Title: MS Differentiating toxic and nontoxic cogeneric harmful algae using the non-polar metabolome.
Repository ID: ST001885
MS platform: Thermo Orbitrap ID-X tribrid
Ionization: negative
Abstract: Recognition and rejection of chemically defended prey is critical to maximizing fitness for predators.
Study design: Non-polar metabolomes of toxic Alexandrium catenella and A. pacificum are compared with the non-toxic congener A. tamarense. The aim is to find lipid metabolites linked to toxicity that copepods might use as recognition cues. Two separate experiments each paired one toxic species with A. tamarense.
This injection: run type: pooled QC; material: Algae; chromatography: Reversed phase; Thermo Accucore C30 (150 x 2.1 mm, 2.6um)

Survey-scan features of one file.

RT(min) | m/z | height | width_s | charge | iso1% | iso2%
2.73 | 508.365 | 6.7e5 | 3 | 1 | 33 | -
2.73 | 522.381 | 6.0e5 | 3 | 1 | 30 | -
2.73 | 623.392 | 5.6e5 | 3 | - | - | -
2.73 | 670.472 | 4.9e5 | 3 | 1 | 36 | -
2.73 | 719.452 | 4.1e5 | 7 | 1 | 55 | -
2.73 | 577.483 | 4.0e5 | 4 | 1 | 39 | -
2.73 | 658.482 | 4.0e5 | 3 | - | - | -
2.73 | 867.559 | 3.6e5 | 3 | 1 | 65 | -
2.73 | 439.416 | 3.2e5 | 4 | - | - | -
2.73 | 457.298 | 3.2e5 | 3 | - | - | -
2.73 | 836.532 | 3.2e5 | 3 | 1 | 45 | -
2.73 | 774.516 | 3.1e5 | 2 | - | - | -
2.73 | 1303.670 | 2.8e5 | 3 | 1 | 87 | -
2.73 | 853.477 | 2.5e5 | 3 | 1 | 64 | -
2.73 | 936.606 | 2.5e5 | 7 | 1 | 62 | -
2.73 | 839.520 | 2.4e5 | 3 | - | - | -
2.73 | 685.407 | 2.3e5 | 3 | 1 | 38 | -
2.73 | 709.562 | 2.2e5 | 7 | - | - | -
2.73 | 1295.822 | 2.1e5 | 3 | - | - | -
2.73 | 635.416 | 2.1e5 | 4 | - | - | -
2.73 | 621.510 | 2.1e5 | 17 | - | - | -
2.73 | 769.466 | 2.0e5 | 4 | 1 | 47 | -
2.73 | 859.577 | 2.0e5 | 7 | - | - | -
2.73 | 381.337 | 1.9e5 | 4 | - | - | -
2.73 | 1165.618 | 1.9e5 | 3 | 1 | 58 | -
2.73 | 431.299 | 1.8e5 | 3 | - | - | -
2.73 | 527.396 | 1.6e5 | 5 | - | - | -
2.73 | 774.574 | 1.6e5 | 3 | - | - | -
2.73 | 663.520 | 1.6e5 | 6 | - | - | -
2.73 | 597.510 | 1.5e5 | 11 | - | - | -
2.73 | 582.481 | 1.4e5 | 8 | - | - | -
2.73 | 733.490 | 1.3e5 | 5 | - | - | -
2.73 | 685.490 | 1.2e5 | 5 | - | - | -
2.73 | 673.407 | 1.2e5 | 12 | - | - | -
2.74 | 841.579 | 7.8e5 | 3 | 1 | 47 | -
2.74 | 437.400 | 6.7e5 | 4 | 1 | 26 | -
2.74 | 451.380 | 6.5e5 | 4 | 1 | 36 | -
2.74 | 609.509 | 5.7e5 | 4 | 1 | 53 | -
2.74 | 565.483 | 5.4e5 | 5 | - | - | -
2.74 | 509.422 | 5.3e5 | 4 | - | - | -
2.74 | 507.443 | 4.9e5 | 3 | 1 | 30 | -
2.74 | 492.370 | 4.7e5 | 3 | - | - | -
2.74 | 780.521 | 4.7e5 | 2 | - | - | -
2.74 | 369.337 | 4.6e5 | 3 | - | - | -
2.74 | 339.290 | 4.6e5 | 3 | - | - | -
2.74 | 785.452 | 4.2e5 | 3 | 1 | 63 | -
2.74 | 809.449 | 4.2e5 | 3 | 1 | 49 | -
2.74 | 623.525 | 4.1e5 | 6 | 1 | 39 | -
2.74 | 637.468 | 4.1e5 | 3 | 1 | 27 | -
2.74 | 855.595 | 4.1e5 | 3 | 1 | 57 | -
2.74 | 729.433 | 3.9e5 | 3 | - | - | -
2.74 | 913.601 | 3.3e5 | 3 | 1 | 54 | -
2.74 | 836.509 | 3.2e5 | 3 | 1 | 67 | -
2.74 | 870.454 | 3.1e5 | 3 | - | - | -
2.74 | 757.466 | 2.3e5 | 3 | - | - | -
2.74 | 865.543 | 2.3e5 | 3 | - | - | -
2.74 | 721.562 | 2.2e5 | 13 | - | - | -
2.74 | 667.552 | 2.2e5 | 5 | - | - | -
2.74 | 524.441 | 2.1e5 | 4 | - | - | -
2.74 | 695.391 | 2.0e5 | 3 | - | - | -
2.74 | 731.474 | 1.8e5 | 5 | - | - | -
2.74 | 587.431 | 1.8e5 | 3 | - | - | -
2.74 | 843.489 | 1.7e5 | 2 | - | - | -
2.74 | 660.479 | 1.7e5 | 2 | - | - | -
2.74 | 909.569 | 1.7e5 | 3 | - | - | -
2.74 | 905.531 | 1.7e5 | 4 | - | - | -
2.74 | 683.428 | 1.7e5 | 7 | - | - | -
2.74 | 649.408 | 1.7e5 | 2 | - | - | -
2.74 | 727.435 | 1.6e5 | 3 | - | - | -
2.74 | 684.505 | 1.6e5 | 6 | - | - | -
2.74 | 917.552 | 1.6e5 | 4 | - | - | -
2.74 | 713.402 | 1.5e5 | 9 | - | - | -
2.74 | 395.353 | 1.5e5 | 3 | - | - | -
2.74 | 684.488 | 1.4e5 | 2 | - | - | -
2.74 | 927.617 | 1.4e5 | 4 | - | - | -
2.74 | 160.974 | 1.4e5 | 5 | - | - | -
2.74 | 540.473 | 1.3e5 | 3 | - | - | -
2.74 | 742.466 | 1.3e5 | 3 | - | - | -
2.74 | 749.594 | 1.2e5 | 8 | - | - | -
2.74 | 740.453 | 1.2e5 | 2 | - | - | -
2.74 | 671.453 | 1.2e5 | 10 | - | - | -
2.74 | 624.492 | 1.1e5 | 4 | - | - | -
2.74 | 683.547 | 1.1e5 | 9 | - | - | -
2.74 | 611.525 | 1.1e5 | 4 | - | - | -
2.75 | 1131.754 | 4.1e5 | 3 | - | - | -
2.75 | 1741.999 | 2.9e5 | 3 | 1 | 91 | 110
2.75 | 635.525 | 2.8e5 | 4 | 1 | 45 | -
2.75 | 713.464 | 2.5e5 | 4 | - | - | -
2.75 | 649.541 | 2.4e5 | 6 | 1 | 48 | -
2.75 | 509.459 | 2.3e5 | 10 | - | - | -
2.75 | 483.406 | 1.6e5 | 18 | - | - | -
2.75 | 438.367 | 1.4e5 | 4 | - | - | -
2.75 | 820.475 | 1.3e5 | 4 | - | - | -
2.75 | 581.442 | 1.2e5 | 4 | - | - | -
2.75 | 821.553 | 1.2e5 | 6 | - | - | -
2.75 | 705.567 | 1.1e5 | 5 | - | - | -
2.76 | 787.464 | 5.8e5 | 4 | 1 | 51 | -
2.76 | 507.222 | 5.0e5 | 3 | 1 | 26 | -
2.76 | 683.391 | 3.1e5 | 4 | - | - | -
2.76 | 738.457 | 2.8e5 | 3 | - | - | -
